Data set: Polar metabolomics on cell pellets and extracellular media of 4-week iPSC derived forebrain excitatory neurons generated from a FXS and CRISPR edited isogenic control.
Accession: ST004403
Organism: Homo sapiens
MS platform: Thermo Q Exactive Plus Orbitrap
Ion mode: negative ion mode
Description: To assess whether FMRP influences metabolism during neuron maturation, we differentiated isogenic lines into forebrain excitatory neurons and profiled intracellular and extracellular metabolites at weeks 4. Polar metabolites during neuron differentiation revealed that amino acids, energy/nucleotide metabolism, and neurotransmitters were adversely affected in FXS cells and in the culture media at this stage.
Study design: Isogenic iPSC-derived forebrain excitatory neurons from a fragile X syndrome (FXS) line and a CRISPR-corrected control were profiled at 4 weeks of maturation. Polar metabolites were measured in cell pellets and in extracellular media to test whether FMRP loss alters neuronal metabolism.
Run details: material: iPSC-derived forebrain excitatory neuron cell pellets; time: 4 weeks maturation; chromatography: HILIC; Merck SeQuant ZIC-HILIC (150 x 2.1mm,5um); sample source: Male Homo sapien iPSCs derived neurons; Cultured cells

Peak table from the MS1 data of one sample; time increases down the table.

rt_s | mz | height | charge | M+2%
424 | 269.116 | 6.4e4 | - | -
424 | 257.116 | 5.7e4 | - | -
424 | 271.960 | 5.3e4 | - | -
424 | 341.147 | 5.6e4 | - | -
426 | 226.987 | 6.9e4 | - | -
427 | 195.810 | 4.8e5 | - | -
427 | 169.833 | 2.7e5 | - | -
427 | 164.835 | 1.4e5 | - | -
427 | 230.997 | 8.7e4 | - | -
427 | 201.802 | 6.4e4 | - | -
427 | 332.860 | 5.5e4 | - | -
428 | 228.009 | 4.7e5 | 1 | -
428 | 71.012 | 3.2e5 | - | -
428 | 167.836 | 2.2e5 | - | -
428 | 254.882 | 1.3e5 | - | -
428 | 227.008 | 1.3e5 | - | -
428 | 227.006 | 1.1e5 | - | -
428 | 245.007 | 1.1e5 | - | -
428 | 112.011 | 8.7e4 | - | -
428 | 182.824 | 7.5e4 | - | -
428 | 217.030 | 7.1e4 | - | -
429 | 252.884 | 1.2e5 | - | -
429 | 303.002 | 1.0e5 | - | -
429 | 305.045 | 8.8e4 | - | -
430 | 112.987 | 4.6e5 | - | -
430 | 83.013 | 3.1e5 | - | -
430 | 163.024 | 2.9e5 | - | -
430 | 171.831 | 1.5e5 | - | -
430 | 206.030 | 1.4e5 | - | -
430 | 103.002 | 1.1e5 | - | -
430 | 383.115 | 5.7e4 | - | -
430 | 184.822 | 5.3e4 | - | -
431 | 136.876 | 3.4e5 | - | -
431 | 138.874 | 3.4e5 | - | -
431 | 325.095 | 2.2e5 | 1 | -
431 | 239.004 | 2.0e5 | - | -
431 | 170.832 | 1.3e5 | - | -
431 | 230.104 | 1.3e5 | - | -
431 | 316.981 | 9.7e4 | - | -
431 | 307.067 | 7.2e4 | - | -
431 | 209.030 | 7.2e4 | - | -
431 | 324.099 | 6.8e4 | - | -
431 | 238.007 | 6.5e4 | - | -
431 | 294.994 | 6.2e4 | - | -
431 | 364.972 | 6.2e4 | - | -
431 | 251.105 | 5.6e4 | - | -
431 | 257.116 | 5.5e4 | - | -
431 | 130.014 | 5.5e4 | - | -
431 | 304.016 | 5.3e4 | - | -
432 | 366.970 | 5.5e4 | - | -
433 | 293.055 | 4.3e5 | 1 | 36
433 | 164.839 | 3.8e5 | - | -
433 | 163.839 | 2.5e5 | - | -
433 | 362.027 | 2.4e5 | - | -
433 | 165.836 | 2.4e5 | - | -
433 | 179.055 | 2.0e5 | - | -
433 | 166.834 | 1.6e5 | - | -
433 | 164.038 | 1.5e5 | - | -
433 | 110.975 | 1.5e5 | - | -
433 | 371.009 | 1.3e5 | 1 | -
433 | 140.872 | 1.1e5 | - | -
433 | 152.871 | 5.5e4 | - | -
433 | 245.114 | 2.4e5 | - | -
433 | 267.035 | 2.1e5 | - | -
433 | 475.111 | 1.4e5 | 1 | -
433 | 406.903 | 1.3e5 | 1 | 7
433 | 338.966 | 7.3e4 | - | -
433 | 340.963 | 7.2e4 | - | -
433 | 370.013 | 6.0e4 | - | -
434 | 152.883 | 2.0e5 | - | -
434 | 389.020 | 1.6e5 | 1 | -
434 | 116.003 | 1.3e5 | - | -
434 | 292.104 | 1.3e5 | - | -
434 | 249.024 | 1.1e5 | - | -
434 | 118.000 | 1.1e5 | - | -
434 | 388.023 | 1.0e5 | - | -
434 | 474.114 | 9.1e4 | - | -
434 | 154.880 | 7.5e4 | - | -
434 | 448.987 | 6.6e4 | - | -
434 | 302.990 | 6.4e4 | - | -
434 | 290.906 | 6.2e4 | - | -
434 | 266.039 | 6.0e4 | - | -
434 | 378.089 | 5.4e4 | - | -
434 | 311.042 | 1.3e5 | - | -
434 | 364.024 | 1.1e5 | - | -
436 | 332.916 | 2.2e5 | 1 | -
436 | 217.037 | 2.2e5 | - | -
436 | 150.886 | 1.9e5 | - | -
436 | 266.804 | 1.2e5 | - | -
436 | 201.088 | 1.0e5 | - | -
436 | 110.925 | 9.6e4 | - | -
436 | 136.891 | 9.1e4 | - | -
436 | 217.030 | 8.3e4 | - | -
436 | 223.028 | 7.7e4 | - | -
436 | 145.061 | 7.7e4 | - | -
436 | 365.889 | 7.4e4 | - | -
436 | 155.910 | 6.3e4 | - | -
436 | 151.039 | 5.7e4 | - | -
436 | 289.070 | 5.4e4 | - | -
436 | 262.784 | 5.3e4 | - | -
437 | 131.889 | 3.5e5 | - | -
437 | 169.097 | 3.3e5 | - | -
437 | 133.886 | 1.5e5 | - | -
437 | 331.919 | 1.4e5 | - | -
437 | 329.923 | 1.3e5 | - | -
437 | 148.863 | 1.2e5 | - | -
437 | 108.901 | 1.1e5 | - | -
437 | 258.073 | 7.1e4 | - | -
437 | 260.918 | 6.1e4 | - | -
437 | 222.097 | 5.8e4 | - | -
437 | 320.093 | 7.9e4 | 1 | -
438 | 248.054 | 2.0e5 | 1 | -
438 | 418.113 | 1.8e5 | - | -
438 | 286.880 | 1.3e5 | - | -
438 | 232.094 | 7.1e4 | - | -
438 | 442.867 | 6.4e4 | - | -
438 | 445.158 | 5.5e4 | - | -
438 | 430.836 | 5.4e4 | - | -
440 | 146.866 | 3.0e5 | - | -
440 | 370.869 | 1.9e5 | 1 | 16
440 | 78.958 | 1.9e5 | - | -
440 | 196.064 | 1.6e5 | - | -
440 | 288.877 | 9.3e4 | - | -
440 | 199.954 | 8.1e4 | - | -
441 | 162.842 | 5.1e5 | - | -
441 | 310.902 | 3.1e5 | 1 | -
441 | 276.932 | 3.1e5 | - | -
441 | 144.869 | 3.0e5 | - | -
441 | 292.892 | 2.1e5 | - | -
441 | 346.891 | 2.0e5 | - | -
441 | 112.998 | 1.2e5 | - | -
441 | 231.098 | 1.2e5 | - | -
441 | 213.089 | 1.1e5 | - | -
441 | 284.126 | 1.1e5 | - | -
441 | 379.136 | 1.0e5 | - | -
441 | 168.831 | 9.0e4 | - | -
441 | 241.084 | 8.9e4 | - | -
441 | 82.945 | 8.5e4 | - | -
441 | 420.110 | 8.2e4 | - | -
441 | 251.945 | 7.5e4 | - | -
441 | 227.008 | 7.1e4 | - | -
441 | 293.891 | 7.1e4 | - | -
441 | 251.105 | 6.9e4 | - | -
441 | 226.073 | 5.6e4 | - | -
441 | 365.019 | 5.5e4 | - | -
441 | 233.155 | 5.3e4 | - | -
442 | 258.921 | 3.4e5 | - | -
442 | 364.889 | 2.9e5 | - | -
442 | 366.886 | 1.7e5 | 1 | -
442 | 311.912 | 1.4e5 | - | -
442 | 227.104 | 1.3e5 | - | -
442 | 346.879 | 1.1e5 | 1 | 52
442 | 348.888 | 6.3e4 | - | -
442 | 255.100 | 6.0e4 | - | -
443 | 330.919 | 5.1e5 | - | -
443 | 206.071 | 4.8e5 | - | -
443 | 158.045 | 3.8e5 | - | -
443 | 136.050 | 3.7e5 | - | -
443 | 209.934 | 3.5e5 | - | -
443 | 377.086 | 3.4e5 | - | -
443 | 252.942 | 2.9e5 | - | -
443 | 192.066 | 2.9e5 | - | -
443 | 287.912 | 2.9e5 | 1 | 40
443 | 233.924 | 2.5e5 | - | -
443 | 154.946 | 1.9e5 | - | -
443 | 197.957 | 1.9e5 | - | -
443 | 336.899 | 1.9e5 | 1 | 12
443 | 441.000 | 1.9e5 | - | -
443 | 268.902 | 1.6e5 | - | -
443 | 234.921 | 1.6e5 | - | -
443 | 270.798 | 1.3e5 | - | -
443 | 160.051 | 1.2e5 | - | -
443 | 211.931 | 1.2e5 | - | -
443 | 288.120 | 1.2e5 | 1 | -
443 | 170.045 | 1.1e5 | - | -
443 | 257.925 | 1.1e5 | - | -
443 | 254.939 | 1.0e5 | - | -
443 | 229.083 | 1.0e5 | - | -
443 | 156.056 | 9.8e4 | - | -
443 | 234.931 | 9.5e4 | - | -
443 | 126.030 | 8.6e4 | - | -
443 | 275.935 | 8.1e4 | - | -
443 | 270.899 | 8.1e4 | - | -
443 | 259.921 | 8.0e4 | - | -
443 | 200.093 | 7.8e4 | - | -
443 | 306.077 | 7.6e4 | - | -
443 | 161.082 | 7.2e4 | - | -
443 | 277.931 | 6.9e4 | - | -
443 | 345.080 | 6.6e4 | - | -
443 | 140.034 | 6.5e4 | - | -
443 | 310.046 | 5.7e4 | - | -
443 | 127.014 | 5.3e4 | - | -
443 | 268.801 | 1.5e5 | - | -
443 | 379.083 | 1.1e5 | - | -
443 | 330.077 | 6.4e4 | - | -
444 | 116.034 | 3.7e5 | - | -
444 | 158.081 | 3.6e5 | - | -
444 | 247.040 | 3.1e5 | 1 | -
444 | 88.003 | 2.8e5 | - | -
444 | 102.018 | 2.5e5 | - | -
